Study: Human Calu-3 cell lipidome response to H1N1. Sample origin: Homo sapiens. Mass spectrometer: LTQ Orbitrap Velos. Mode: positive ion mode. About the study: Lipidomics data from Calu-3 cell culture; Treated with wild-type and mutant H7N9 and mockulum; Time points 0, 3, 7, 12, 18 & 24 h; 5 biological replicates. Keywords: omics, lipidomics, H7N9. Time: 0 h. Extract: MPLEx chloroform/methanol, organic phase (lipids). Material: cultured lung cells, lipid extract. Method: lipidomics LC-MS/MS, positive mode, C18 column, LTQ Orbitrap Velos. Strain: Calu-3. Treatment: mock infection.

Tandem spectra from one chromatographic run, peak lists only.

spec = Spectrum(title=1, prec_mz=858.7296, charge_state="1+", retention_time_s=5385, productMz=[183.9986,840.7297,841.6213,822.5890,185.1020,800.5547,799.5277,801.5521,185.9550,709.6432,590.5298,838.9863,815.8733,798.5967,490.1685,802.9764,797.3641,710.7871], I=[100,21,16,9,6,6,4,4,4,4,4,4,3,3,3,3,3,3])

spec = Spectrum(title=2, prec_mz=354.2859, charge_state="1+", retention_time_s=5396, productMz=[103.0628,175.1252,337.2760,336.1473,296.2552,267.0616,312.1129,294.1343,318.1790,269.0898,308.3082,311.1256,295.0682,326.3499,151.1238,343.9602,222.0835,196.2450], I=[100,99,80,50,38,24,19,17,12,12,10,10,8,8,7,6,6,6])

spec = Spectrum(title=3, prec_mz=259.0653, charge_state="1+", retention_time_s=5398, productMz=[198.9897,241.1422,217.0788,242.1301,203.2452,156.9501,177.1857,159.0852,200.1379,231.1522,145.0788,158.1063,203.8585,121.0942,230.2857,198.2106,213.1037,142.1850], I=[100,99,84,40,37,37,22,22,17,16,15,14,14,13,13,12,12,11])

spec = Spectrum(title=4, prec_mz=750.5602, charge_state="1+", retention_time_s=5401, productMz=[184.0733,400.9969,185.0765,398.9965,399.9971,186.0778,387.2854,205.9655,207.9671,690.7946,687.9189,307.9275,221.0765,551.9937,116.9701,430.6535,475.8546,98.9413], I=[100,29,22,14,12,8,4,4,3,3,3,3,3,3,3,2,2,2])

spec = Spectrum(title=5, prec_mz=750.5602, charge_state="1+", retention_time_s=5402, productMz=[732.5405,689.8534,691.8806,183.9625,731.6971,690.5734,390.2799,733.4376,668.2618,714.2448,741.6238,705.4884,466.4978,704.5181,663.4989,361.4162,707.5704,364.3686], I=[100,67,56,55,43,24,24,20,17,16,15,13,13,12,11,11,11,11])

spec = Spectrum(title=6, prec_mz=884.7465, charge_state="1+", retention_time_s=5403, productMz=[184.0005,867.5781,866.5543,827.1127,824.6814,841.6014,826.0652,799.6115,822.9731,772.9320,823.9227,840.7975,695.1740,794.7073,821.8612,741.7985,797.5371,732.5687], I=[100,31,29,21,19,10,10,10,8,7,7,6,6,6,6,6,5,5])
